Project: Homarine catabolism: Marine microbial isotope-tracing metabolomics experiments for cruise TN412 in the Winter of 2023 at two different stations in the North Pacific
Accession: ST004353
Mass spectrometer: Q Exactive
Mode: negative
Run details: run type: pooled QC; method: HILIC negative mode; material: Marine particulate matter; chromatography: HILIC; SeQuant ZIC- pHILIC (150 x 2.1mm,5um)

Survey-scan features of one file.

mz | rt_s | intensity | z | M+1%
95.024 | 1398 | 7.3e5 | - | -
134.035 | 1398 | 7.0e5 | - | -
98.024 | 1398 | 6.6e5 | - | -
66.009 | 1398 | 5.9e5 | - | -
125.035 | 1398 | 5.5e5 | - | -
108.019 | 1398 | 5.3e5 | - | -
65.997 | 1398 | 5.1e5 | - | -
163.062 | 1398 | 4.7e5 | - | -
111.019 | 1398 | 4.2e5 | - | -
99.019 | 1398 | 4.1e5 | - | -
118.040 | 1398 | 3.7e5 | - | -
150.066 | 1398 | 3.7e5 | - | -
93.008 | 1398 | 3.7e5 | - | -
175.062 | 1398 | 3.6e5 | - | -
113.035 | 1398 | 3.6e5 | - | -
137.035 | 1398 | 3.6e5 | - | -
152.046 | 1398 | 3.6e5 | - | -
96.008 | 1398 | 3.3e5 | - | -
90.009 | 1398 | 3.1e5 | - | -
140.046 | 1398 | 2.9e5 | - | -
69.008 | 1398 | 2.9e5 | - | -
91.029 | 1413 | 5.8e5 | - | -
94.980 | 1416 | 4.1e5 | - | -
94.992 | 1418 | 1.9e6 | - | -
95.024 | 1418 | 3.9e5 | - | -
122.035 | 1421 | 6.3e5 | - | -
100.985 | 1426 | 3.5e5 | - | -
92.024 | 1427 | 8.0e5 | - | -
92.024 | 1430 | 1.1e6 | - | -
107.024 | 1430 | 9.0e5 | - | -
132.056 | 1430 | 7.2e5 | - | -
75.008 | 1430 | 6.5e5 | - | -
111.019 | 1430 | 6.5e5 | - | -
97.040 | 1430 | 6.4e5 | - | -
121.040 | 1430 | 5.4e5 | - | -
115.075 | 1430 | 3.3e5 | - | -
86.024 | 1431 | 8.6e5 | - | -
66.009 | 1431 | 6.5e5 | - | -
61.987 | 1432 | 5.6e5 | - | -
121.040 | 1434 | 5.1e5 | 1 | 11
94.980 | 1435 | 4.4e5 | - | -
90.970 | 1435 | 4.3e5 | - | -
97.040 | 1436 | 6.0e5 | 1 | 8
74.024 | 1438 | 7.8e5 | - | -
65.997 | 1439 | 9.5e5 | - | -
105.045 | 1439 | 6.4e5 | - | -
123.019 | 1439 | 4.5e5 | - | -
84.019 | 1439 | 3.2e5 | - | -
91.029 | 1440 | 2.2e6 | 1 | 6
65.013 | 1440 | 1.6e6 | 1 | 5
107.024 | 1440 | 1.3e6 | - | -
95.024 | 1440 | 1.3e6 | - | -
82.029 | 1440 | 1.2e6 | 1 | 6
113.035 | 1440 | 8.1e5 | - | -
81.045 | 1440 | 6.3e5 | - | -
119.024 | 1440 | 6.2e5 | - | -
140.046 | 1440 | 5.2e5 | - | -
118.040 | 1440 | 4.9e5 | - | -
114.019 | 1440 | 4.7e5 | - | -
72.992 | 1440 | 4.3e5 | - | -
90.009 | 1440 | 3.7e5 | - | -
98.035 | 1440 | 3.6e5 | - | -
67.029 | 1440 | 3.6e5 | - | -
82.040 | 1440 | 3.5e5 | - | -
110.024 | 1440 | 3.3e5 | - | -
133.040 | 1440 | 3.1e5 | - | -
72.008 | 1440 | 3.1e5 | - | -
160.051 | 1440 | 3.1e5 | - | -
141.030 | 1440 | 3.0e5 | - | -
106.040 | 1441 | 5.4e6 | - | -
109.040 | 1441 | 4.6e6 | 1 | 6
122.035 | 1441 | 1.9e6 | 1 | 6
136.051 | 1441 | 1.7e6 | 1 | 8
98.024 | 1441 | 1.6e6 | 1 | 5
92.024 | 1441 | 1.5e6 | 1 | 5
107.035 | 1441 | 1.2e6 | - | -
86.024 | 1441 | 1.2e6 | 1 | 4
125.035 | 1441 | 1.1e6 | 1 | 7
75.008 | 1441 | 9.3e5 | - | -
132.056 | 1441 | 9.3e5 | - | -
99.019 | 1441 | 8.9e5 | - | -
66.009 | 1441 | 8.6e5 | - | -
96.008 | 1441 | 8.2e5 | 1 | 5
121.040 | 1441 | 8.1e5 | - | -
110.035 | 1441 | 7.6e5 | - | -
163.062 | 1441 | 7.0e5 | - | -
145.051 | 1441 | 6.2e5 | 1 | 10
164.046 | 1441 | 5.4e5 | - | -
150.066 | 1441 | 4.7e5 | 1 | 10
123.055 | 1441 | 4.7e5 | - | -
138.030 | 1441 | 4.4e5 | - | -
111.055 | 1441 | 4.4e5 | - | -
120.056 | 1441 | 4.3e5 | - | -
127.050 | 1441 | 4.0e5 | - | -
121.051 | 1441 | 3.7e5 | - | -
131.035 | 1441 | 3.3e5 | - | -
126.030 | 1441 | 3.2e5 | - | -
97.040 | 1442 | 8.1e5 | - | -
137.035 | 1442 | 6.8e5 | 1 | 10
150.030 | 1442 | 4.5e5 | - | -
